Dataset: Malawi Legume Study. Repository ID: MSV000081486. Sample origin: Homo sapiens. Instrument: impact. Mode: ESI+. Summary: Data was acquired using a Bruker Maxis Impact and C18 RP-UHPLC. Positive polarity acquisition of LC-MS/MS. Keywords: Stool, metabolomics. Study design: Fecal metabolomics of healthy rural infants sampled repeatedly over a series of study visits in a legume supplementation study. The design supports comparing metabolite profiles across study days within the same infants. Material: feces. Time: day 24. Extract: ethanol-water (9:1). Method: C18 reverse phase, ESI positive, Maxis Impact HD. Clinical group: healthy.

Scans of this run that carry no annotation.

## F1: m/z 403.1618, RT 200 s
{115.962, 8}
{148.003, 6}
{149.051, 5}
{167.111, 8}
{218.962, 5}
{254.104, 5}
{315.113, 5}
{381.469, 7}
{382.016, 6}
{403.160, 100}

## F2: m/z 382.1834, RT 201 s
{119.051, 7}
{147.045, 100}
{148.049, 11}
{215.021, 5}
{218.115, 8}
{228.105, 6}
{235.142, 64}
{236.153, 6}
{261.120, 6}
{382.182, 17}

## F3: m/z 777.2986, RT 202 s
{463.106, 4}
{463.184, 100}
{464.186, 22}
{465.194, 12}
{752.384, 4}

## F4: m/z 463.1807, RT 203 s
{124.020, 7}
{128.068, 7}
{217.125, 8}
{233.015, 9}
{261.184, 8}
{329.134, 8}
{349.137, 10}
{399.056, 8}
{409.289, 8}
{463.183, 100}

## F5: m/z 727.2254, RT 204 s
{179.116, 12}
{231.055, 14}
{263.138, 11}
{330.043, 12}
{391.026, 10}
{477.986, 12}
{501.127, 17}
{639.678, 12}
{644.014, 14}
{727.221, 100}

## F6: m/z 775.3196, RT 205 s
{188.078, 9}
{420.220, 9}
{433.174, 100}
{434.176, 39}
{460.255, 10}
{463.194, 11}
{574.093, 10}
{644.063, 11}
{756.115, 9}
{765.201, 10}

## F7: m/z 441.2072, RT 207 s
{145.028, 27}
{177.054, 100}
{178.056, 12}
{265.153, 41}
{266.156, 5}
{291.135, 4}
{441.203, 34}

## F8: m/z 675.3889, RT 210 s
{114.130, 26}
{115.131, 8}
{337.103, 80}
{345.220, 9}
{365.033, 8}
{365.136, 100}
{366.137, 11}
{473.291, 12}
{506.118, 8}
{675.390, 31}

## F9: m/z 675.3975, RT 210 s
{114.125, 30}
{179.017, 7}
{337.101, 54}
{365.139, 100}
{366.133, 17}
{373.845, 8}
{381.118, 7}
{669.303, 7}
{669.493, 8}
{675.394, 30}

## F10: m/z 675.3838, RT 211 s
{114.127, 17}
{163.076, 18}
{323.147, 9}
{337.104, 43}
{338.108, 9}
{365.136, 100}
{366.158, 9}
{459.123, 9}
{464.751, 8}
{675.388, 43}

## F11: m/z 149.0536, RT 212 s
{85.028, 11}
{98.999, 10}
{102.053, 6}
{105.033, 100}
{106.034, 17}
{122.017, 8}

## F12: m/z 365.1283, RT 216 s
{99.089, 75}
{115.078, 45}
{117.091, 96}
{150.065, 45}
{173.133, 51}
{203.997, 69}
{227.136, 100}
{245.103, 62}
{306.104, 47}
{326.126, 49}

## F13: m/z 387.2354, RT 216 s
{133.104, 15}
{157.100, 13}
{169.098, 12}
{215.148, 12}
{335.082, 14}
{353.249, 36}
{354.257, 25}
{371.260, 59}
{385.296, 12}
{387.236, 100}

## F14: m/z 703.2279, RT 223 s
{349.104, 17}
{365.138, 31}
{377.110, 16}
{378.115, 17}
{391.127, 23}
{409.130, 74}
{410.135, 34}
{571.181, 100}
{572.188, 20}
{573.200, 15}

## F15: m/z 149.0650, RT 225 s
{105.033, 100}
{106.022, 13}
{106.050, 18}
{107.037, 12}
{132.006, 17}

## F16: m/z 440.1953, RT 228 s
{117.032, 8}
{145.028, 45}
{149.059, 9}
{177.052, 100}
{178.061, 13}
{201.055, 14}
{248.124, 8}
{303.989, 7}
{323.094, 9}
{422.172, 7}

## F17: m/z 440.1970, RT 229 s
{145.028, 19}
{149.058, 8}
{177.054, 100}
{178.063, 12}
{265.153, 14}
{323.090, 14}
{339.224, 9}
{389.996, 8}
{427.650, 8}
{438.340, 9}

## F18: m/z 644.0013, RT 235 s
{253.194, 72}
{255.210, 100}
{313.247, 66}
{341.123, 66}
{354.396, 64}
{433.516, 68}
{485.511, 66}
{546.243, 70}
{580.025, 72}
{621.404, 72}

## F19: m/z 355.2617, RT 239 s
{131.083, 9}
{138.099, 7}
{162.137, 7}
{181.120, 7}
{213.157, 9}
{247.167, 7}
{275.204, 9}
{330.164, 9}
{335.007, 9}
{355.264, 100}

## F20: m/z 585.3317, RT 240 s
{147.045, 6}
{164.070, 5}
{171.073, 4}
{343.096, 5}
{343.164, 100}
{344.166, 14}
{356.266, 8}
{465.229, 9}
{466.212, 5}
{471.232, 4}

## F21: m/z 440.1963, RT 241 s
{127.069, 10}
{177.053, 100}
{178.059, 22}
{215.021, 14}
{237.053, 16}
{245.082, 12}
{323.367, 12}
{326.109, 11}
{351.077, 14}
{399.078, 12}

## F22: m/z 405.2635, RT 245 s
{84.080, 7}
{118.075, 7}
{157.097, 8}
{167.071, 7}
{185.131, 8}
{301.140, 8}
{337.102, 10}
{354.063, 7}
{369.249, 20}
{405.263, 100}

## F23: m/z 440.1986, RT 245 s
{145.029, 36}
{149.060, 11}
{177.053, 100}
{265.087, 7}
{265.153, 9}
{291.132, 18}
{325.110, 16}
{326.110, 8}
{411.022, 7}
{417.092, 8}

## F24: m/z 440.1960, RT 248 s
{145.027, 29}
{149.059, 9}
{177.054, 100}
{178.055, 10}
{307.092, 6}
{308.036, 6}
{308.066, 25}
{422.160, 8}
{438.200, 6}
{438.284, 6}

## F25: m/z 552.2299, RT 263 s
{395.228, 34}
{413.234, 35}
{493.189, 37}
{511.198, 25}
{512.202, 20}
{529.168, 11}
{529.213, 100}
{530.221, 35}
{531.211, 17}
{549.250, 11}

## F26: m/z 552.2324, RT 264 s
{337.108, 13}
{395.229, 19}
{413.234, 52}
{431.253, 25}
{493.198, 18}
{509.936, 11}
{511.203, 18}
{512.227, 13}
{529.214, 100}
{530.216, 23}

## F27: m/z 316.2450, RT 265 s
{85.029, 10}
{105.031, 9}
{149.060, 100}
{150.063, 14}
{316.248, 17}

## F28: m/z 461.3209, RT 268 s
{99.993, 10}
{110.079, 10}
{121.096, 14}
{133.024, 9}
{148.060, 33}
{243.050, 9}
{329.063, 9}
{400.145, 9}
{411.685, 9}
{461.326, 100}

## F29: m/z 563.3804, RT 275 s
{97.992, 2}
{120.079, 2}
{223.138, 3}
{337.110, 3}
{383.120, 3}
{532.155, 2}
{547.038, 2}
{548.324, 3}
{561.362, 2}
{563.375, 100}

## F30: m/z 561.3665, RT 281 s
{141.025, 6}
{171.084, 7}
{205.920, 6}
{269.092, 6}
{322.123, 6}
{337.105, 7}
{383.329, 7}
{473.200, 8}
{510.972, 6}
{561.365, 100}

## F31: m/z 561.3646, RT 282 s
{149.098, 9}
{197.985, 9}
{283.250, 12}
{337.095, 11}
{383.330, 12}
{464.236, 9}
{500.111, 9}
{523.152, 12}
{541.404, 9}
{561.364, 100}

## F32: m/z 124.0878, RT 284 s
{112.042, 6}
{124.087, 100}

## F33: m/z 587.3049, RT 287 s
{188.103, 10}
{282.919, 10}
{303.178, 10}
{343.166, 100}
{344.163, 26}
{390.184, 11}
{419.217, 13}
{464.208, 9}
{465.231, 15}
{585.279, 27}

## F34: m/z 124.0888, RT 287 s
{96.042, 5}
{99.940, 3}
{107.057, 5}
{124.086, 100}

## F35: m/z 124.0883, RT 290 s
{79.053, 5}
{124.086, 100}

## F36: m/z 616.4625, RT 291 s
{245.937, 76}
{247.929, 48}
{265.944, 40}
{289.943, 34}
{311.948, 38}
{383.332, 100}
{413.980, 36}
{540.003, 50}
{558.018, 45}
{616.472, 61}

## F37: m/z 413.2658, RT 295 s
{151.078, 10}
{159.119, 7}
{172.112, 7}
{182.079, 8}
{213.072, 7}
{239.061, 7}
{252.937, 8}
{355.998, 9}
{380.408, 12}
{413.270, 100}

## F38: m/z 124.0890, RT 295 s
{84.046, 4}
{90.029, 4}
{124.087, 100}

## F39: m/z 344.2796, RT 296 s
{85.031, 30}
{105.035, 45}
{108.090, 12}
{163.023, 10}
{163.074, 100}
{164.079, 11}
{183.174, 11}
{230.118, 12}
{342.275, 12}
{344.283, 71}

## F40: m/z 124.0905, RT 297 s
{83.060, 6}
{84.046, 8}
{107.049, 4}
{124.087, 100}

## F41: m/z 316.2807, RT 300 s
{105.033, 11}
{149.059, 100}
{150.063, 12}

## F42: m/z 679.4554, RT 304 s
{337.104, 68}
{338.099, 13}
{365.094, 7}
{365.134, 100}
{366.122, 9}
{366.140, 11}
{391.076, 6}
{492.951, 5}
{537.665, 6}
{679.458, 29}

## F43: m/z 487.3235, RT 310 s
{116.052, 10}
{162.118, 10}
{254.179, 10}
{271.125, 10}
{337.103, 18}
{419.077, 9}
{448.217, 10}
{449.250, 13}
{464.011, 11}
{487.324, 100}

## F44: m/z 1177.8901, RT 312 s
{357.278, 100}
{358.281, 29}
{359.285, 6}
{375.291, 12}
{785.592, 29}
{786.595, 15}
{787.598, 6}

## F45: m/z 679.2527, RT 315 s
{245.102, 6}
{337.071, 9}
{337.103, 53}
{338.105, 22}
{365.088, 15}
{365.133, 100}
{366.138, 18}
{367.144, 10}
{537.547, 5}
{677.448, 26}

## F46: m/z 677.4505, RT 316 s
{184.074, 17}
{337.106, 60}
{338.100, 12}
{365.136, 100}
{366.138, 27}
{447.238, 8}
{529.162, 8}
{548.345, 6}
{674.535, 6}
{677.442, 33}

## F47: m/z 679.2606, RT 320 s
{230.194, 6}
{337.104, 24}
{338.113, 13}
{350.895, 5}
{365.137, 100}
{366.137, 8}
{367.137, 9}
{534.981, 5}
{589.196, 5}
{677.438, 13}

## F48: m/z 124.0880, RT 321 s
{82.074, 5}
{124.087, 100}

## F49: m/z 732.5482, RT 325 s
{117.094, 38}
{175.131, 34}
{184.070, 51}
{215.128, 22}
{299.168, 35}
{336.125, 22}
{340.175, 25}
{592.882, 27}
{650.968, 24}
{732.546, 100}

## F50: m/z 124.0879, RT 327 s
{83.059, 4}
{84.054, 4}
{84.959, 4}
{124.086, 100}

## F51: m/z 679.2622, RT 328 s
{93.058, 4}
{163.063, 7}
{263.238, 11}
{337.107, 35}
{338.108, 4}
{339.102, 5}
{355.270, 5}
{365.137, 100}
{366.137, 17}
{556.439, 4}

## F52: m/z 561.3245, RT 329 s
{136.120, 9}
{266.927, 8}
{341.059, 8}
{372.217, 8}
{430.722, 9}
{446.981, 8}
{480.242, 11}
{515.765, 10}
{526.985, 9}
{561.330, 100}

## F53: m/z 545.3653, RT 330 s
{80.948, 8}
{221.059, 9}
{317.169, 9}
{337.104, 12}
{377.141, 10}
{391.999, 9}
{443.057, 9}
{445.237, 8}
{464.195, 9}
{545.366, 100}

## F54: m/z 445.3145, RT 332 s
{97.991, 9}
{101.070, 12}
{118.999, 8}
{155.068, 10}
{279.017, 8}
{361.916, 9}
{425.152, 8}
{435.695, 9}
{443.236, 9}
{445.316, 100}

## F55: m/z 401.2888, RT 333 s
{105.034, 7}
{133.060, 12}
{163.074, 6}
{173.053, 8}
{239.230, 6}
{257.243, 9}
{339.202, 6}
{347.178, 6}
{399.311, 18}
{401.289, 100}

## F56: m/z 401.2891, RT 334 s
{81.032, 6}
{179.010, 9}
{187.020, 7}
{211.198, 11}
{371.360, 6}
{381.431, 7}
{383.337, 6}
{399.267, 8}
{399.310, 14}
{401.290, 100}

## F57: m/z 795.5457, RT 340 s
{271.016, 5}
{277.053, 4}
{337.113, 9}
{382.959, 5}
{402.174, 6}
{738.820, 4}
{760.567, 5}
{792.415, 6}
{792.607, 6}
{795.550, 100}

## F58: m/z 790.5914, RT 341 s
{131.067, 86}
{168.018, 100}
{169.030, 83}
{184.072, 83}
{285.217, 97}
{299.986, 83}
{330.938, 94}
{480.274, 80}
{712.957, 83}
{788.356, 97}

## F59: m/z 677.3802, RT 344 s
{165.057, 6}
{184.078, 7}
{229.016, 5}
{243.098, 5}
{301.127, 6}
{337.107, 41}
{338.100, 5}
{365.135, 100}
{366.134, 16}
{677.374, 9}

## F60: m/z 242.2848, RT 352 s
{162.003, 9}
{218.085, 8}
{225.125, 6}
{231.079, 11}
{242.286, 100}

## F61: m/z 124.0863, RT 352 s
{90.946, 2}
{124.087, 100}

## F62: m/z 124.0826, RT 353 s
{83.148, 7}
{124.085, 100}

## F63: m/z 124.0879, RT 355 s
{83.060, 5}
{84.055, 2}
{84.944, 3}
{124.087, 100}

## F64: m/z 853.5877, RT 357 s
{86.098, 4}
{104.108, 6}
{217.133, 5}
{231.213, 5}
{308.988, 7}
{518.196, 4}
{641.274, 6}
{818.509, 5}
{829.014, 4}
{853.588, 100}

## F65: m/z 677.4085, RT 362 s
{159.093, 9}
{163.067, 8}
{169.024, 7}
{324.209, 7}
{337.102, 44}
{338.110, 13}
{365.138, 100}
{366.139, 19}
{580.157, 8}
{677.412, 46}

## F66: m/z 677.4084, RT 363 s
{159.086, 5}
{184.075, 6}
{184.169, 5}
{203.146, 5}
{337.098, 18}
{365.086, 6}
{365.136, 100}
{366.135, 31}
{632.406, 7}
{677.406, 51}

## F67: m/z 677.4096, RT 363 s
{194.936, 5}
{337.106, 57}
{338.108, 7}
{365.136, 100}
{365.178, 4}
{366.142, 13}
{538.517, 5}
{677.410, 50}

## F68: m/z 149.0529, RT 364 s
{90.902, 12}
{90.949, 19}
{105.033, 100}
{106.040, 19}
{111.010, 13}
{121.028, 26}
{124.073, 14}
{133.054, 14}

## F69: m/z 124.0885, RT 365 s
{83.059, 4}
{107.061, 7}
{124.087, 100}

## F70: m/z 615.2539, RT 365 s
{87.045, 6}
{246.920, 10}
{263.946, 5}
{267.940, 11}
{337.104, 100}
{338.106, 11}
{555.734, 7}
{568.210, 6}
{595.353, 6}
{612.283, 8}

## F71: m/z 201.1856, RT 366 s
{83.084, 8}
{89.060, 11}
{103.072, 7}
{131.108, 6}
{159.097, 7}
{164.056, 7}
{178.967, 7}
{179.105, 7}
{183.066, 7}
{201.182, 100}

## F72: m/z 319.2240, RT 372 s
{148.119, 2}
{150.065, 2}
{162.955, 2}
{184.075, 2}
{268.930, 3}
{277.143, 2}
{289.132, 3}
{297.157, 2}
{316.123, 2}
{319.224, 100}

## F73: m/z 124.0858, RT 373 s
{123.042, 3}
{123.093, 11}
{123.963, 2}
{124.043, 4}
{124.086, 100}

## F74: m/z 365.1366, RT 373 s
{133.080, 3}
{154.014, 2}
{180.078, 2}
{228.980, 2}
{247.176, 2}
{268.115, 2}
{319.163, 2}
{327.687, 2}
{363.290, 2}
{365.137, 100}

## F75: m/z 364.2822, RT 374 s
{87.045, 4}
{149.130, 3}
{215.068, 2}
{219.160, 3}
{224.110, 2}
{340.869, 4}
{345.175, 2}
{348.170, 2}
{350.234, 3}
{364.285, 100}

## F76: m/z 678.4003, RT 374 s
{184.072, 4}
{337.104, 100}
{338.107, 32}
{364.283, 6}
{365.138, 45}
{366.142, 9}

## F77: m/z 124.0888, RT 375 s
{97.074, 5}
{107.042, 5}
{124.087, 100}

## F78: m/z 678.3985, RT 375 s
{158.960, 7}
{184.073, 21}
{336.994, 6}
{337.107, 69}
{338.105, 26}
{363.317, 6}
{365.138, 100}
{366.139, 12}
{553.263, 6}
{651.250, 7}

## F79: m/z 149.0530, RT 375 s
{105.036, 100}
{123.093, 15}
{126.066, 10}
{127.012, 16}
{127.921, 17}

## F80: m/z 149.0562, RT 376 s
{95.049, 3}
{105.032, 14}
{105.059, 4}
{131.025, 3}
{133.036, 3}
{134.011, 3}
{149.059, 100}

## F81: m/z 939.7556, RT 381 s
{321.210, 6}
{339.220, 30}
{340.225, 5}
{345.236, 20}
{357.231, 38}
{358.234, 9}
{375.242, 17}
{639.489, 100}
{640.490, 38}
{641.494, 9}

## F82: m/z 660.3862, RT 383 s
{198.999, 4}
{207.081, 6}
{328.984, 5}
{337.105, 100}
{338.108, 18}
{346.268, 18}
{366.144, 4}
{522.529, 5}
{658.513, 4}

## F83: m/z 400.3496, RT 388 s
{85.029, 100}
{104.069, 17}
{107.052, 17}
{113.957, 19}
{194.021, 18}
{285.062, 16}
{317.159, 18}
{343.229, 26}
{365.980, 16}
{383.353, 20}

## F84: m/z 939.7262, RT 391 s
{343.222, 100}
{344.226, 19}
{637.464, 4}
{641.473, 31}
{642.477, 12}

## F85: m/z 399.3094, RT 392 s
{85.028, 5}
{103.074, 3}
{144.100, 10}
{299.255, 6}
{339.095, 4}
{342.243, 4}
{343.219, 12}
{394.200, 4}
{397.175, 4}
{399.311, 100}

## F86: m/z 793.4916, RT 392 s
{99.058, 7}
{146.983, 7}
{147.130, 8}
{162.008, 8}
{686.873, 8}
{735.378, 8}
{747.482, 19}
{748.496, 10}
{789.525, 7}
{793.493, 100}

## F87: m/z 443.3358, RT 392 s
{84.047, 8}
{103.050, 6}
{111.028, 6}
{117.095, 7}
{256.086, 8}
{257.000, 5}
{267.073, 6}
{310.038, 5}
{441.257, 7}
{443.334, 100}

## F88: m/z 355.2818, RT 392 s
{87.043, 7}
{101.041, 8}
{137.061, 9}
{149.133, 9}
{313.293, 13}
{315.111, 8}
{331.299, 11}
{339.346, 8}
{349.299, 8}
{355.281, 100}

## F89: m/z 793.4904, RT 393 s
{84.089, 10}
{167.062, 9}
{184.079, 9}
{337.105, 13}
{403.178, 9}
{538.526, 20}
{689.452, 9}
{789.529, 10}
{790.469, 9}
{793.493, 100}

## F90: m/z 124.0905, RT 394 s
{84.046, 77}
{107.025, 100}
{107.063, 52}

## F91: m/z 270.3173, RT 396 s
{80.950, 10}
{85.099, 6}
{192.838, 7}
{209.103, 7}
{210.001, 6}
{223.043, 9}
{225.119, 8}
{230.147, 11}
{257.069, 8}
{270.319, 100}

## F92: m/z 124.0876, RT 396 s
{83.060, 2}
{84.044, 4}
{116.963, 2}
{124.087, 100}

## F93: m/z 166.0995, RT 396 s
{83.062, 6}
{84.961, 5}
{123.079, 5}
{124.087, 50}
{125.071, 13}
{125.091, 6}
{125.987, 5}
{126.065, 5}
{143.994, 4}
{166.099, 100}

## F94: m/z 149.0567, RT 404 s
{105.033, 100}
{106.036, 32}
{121.094, 38}

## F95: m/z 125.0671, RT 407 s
{83.061, 89}
{84.960, 100}
{85.044, 20}
{96.077, 17}
{97.024, 27}

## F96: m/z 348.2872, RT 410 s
{116.991, 10}
{123.040, 12}
{123.079, 8}
{151.093, 9}
{230.142, 10}
{267.168, 9}
{285.173, 24}
{303.185, 34}
{321.203, 14}
{348.286, 100}

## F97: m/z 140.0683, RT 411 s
{95.973, 5}
{113.100, 6}
{115.961, 5}
{126.972, 5}
{140.068, 100}

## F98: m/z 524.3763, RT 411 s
{80.953, 5}
{104.106, 5}
{184.073, 100}
{185.074, 10}
{193.927, 6}
{273.170, 5}
{460.246, 5}
{515.229, 4}
{522.345, 5}
{524.373, 67}

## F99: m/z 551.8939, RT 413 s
{117.092, 55}
{175.128, 68}
{184.057, 38}
{186.123, 100}
{215.146, 31}
{273.189, 56}
{337.117, 37}
{338.018, 30}
{498.298, 34}
{549.656, 40}

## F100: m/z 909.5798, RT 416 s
{87.041, 12}
{283.964, 8}
{337.111, 10}
{755.109, 9}
{863.575, 15}
{865.606, 10}
{905.533, 11}
{905.611, 15}
{906.616, 9}
{909.575, 100}

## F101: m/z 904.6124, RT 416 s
{87.045, 87}
{88.051, 31}
{146.092, 35}
{286.993, 54}
{313.194, 30}
{438.219, 33}
{588.875, 30}
{684.016, 35}
{863.573, 72}
{904.618, 100}

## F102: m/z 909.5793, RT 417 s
{87.044, 15}
{274.158, 4}
{283.175, 4}
{361.093, 4}
{364.949, 4}
{481.270, 4}
{519.126, 5}
{863.543, 5}
{905.619, 7}
{909.581, 100}

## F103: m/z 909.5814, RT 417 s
{87.044, 6}
{140.998, 5}
{261.175, 5}
{816.412, 5}
{863.563, 12}
{864.570, 7}
{905.586, 8}
{905.625, 11}
{906.615, 7}
{909.578, 100}

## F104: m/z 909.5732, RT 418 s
{87.044, 8}
{168.940, 8}
{369.222, 7}
{765.471, 7}
{809.028, 7}
{863.576, 15}
{864.569, 7}
{905.507, 9}
{905.609, 12}
{909.581, 100}

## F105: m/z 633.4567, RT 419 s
{144.985, 8}
{158.961, 6}
{184.075, 7}
{291.172, 5}
{490.267, 6}
{531.941, 6}
{612.001, 6}
{631.302, 10}
{631.408, 12}
{633.459, 100}

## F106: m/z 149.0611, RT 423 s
{105.033, 23}
{149.060, 100}

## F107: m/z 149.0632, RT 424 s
{95.051, 4}
{105.035, 27}
{149.059, 100}

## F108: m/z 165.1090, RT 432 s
{102.971, 8}
{124.088, 100}
{125.066, 11}
{149.132, 7}

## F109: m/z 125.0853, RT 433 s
{85.072, 100}
{102.972, 81}
{107.062, 89}
{115.955, 78}
{118.967, 93}

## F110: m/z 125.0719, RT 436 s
{79.054, 45}
{83.060, 78}
{84.045, 45}
{84.959, 100}
{114.930, 76}
{116.972, 35}

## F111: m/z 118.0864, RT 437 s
{94.945, 6}
{118.086, 100}

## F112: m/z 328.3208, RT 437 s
{85.104, 6}
{135.000, 7}
{140.973, 7}
{179.141, 5}
{253.146, 5}
{268.122, 8}
{310.305, 14}
{311.281, 7}
{326.379, 8}
{328.324, 100}

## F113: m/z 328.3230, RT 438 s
{132.988, 7}
{135.010, 8}
{138.101, 7}
{147.044, 6}
{149.058, 6}
{180.187, 7}
{207.128, 21}
{280.237, 10}
{313.162, 7}
{328.324, 100}

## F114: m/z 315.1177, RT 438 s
{105.035, 12}
{149.060, 100}
{150.059, 12}
{313.175, 4}

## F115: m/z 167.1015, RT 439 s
{84.046, 7}
{107.062, 5}
{124.086, 100}
{125.081, 7}
{126.066, 5}
{135.046, 6}
{143.989, 7}
{151.016, 4}
{165.116, 4}

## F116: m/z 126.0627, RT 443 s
{84.055, 100}
{85.082, 51}
{99.093, 45}
{108.043, 57}
{116.973, 63}
{123.966, 45}
{124.082, 47}

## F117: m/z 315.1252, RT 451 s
{105.032, 12}
{149.060, 100}
{150.063, 11}

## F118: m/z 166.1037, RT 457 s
{123.091, 4}
{124.089, 100}
{125.072, 14}
{137.084, 5}
{148.085, 11}
{149.079, 9}
{159.112, 4}
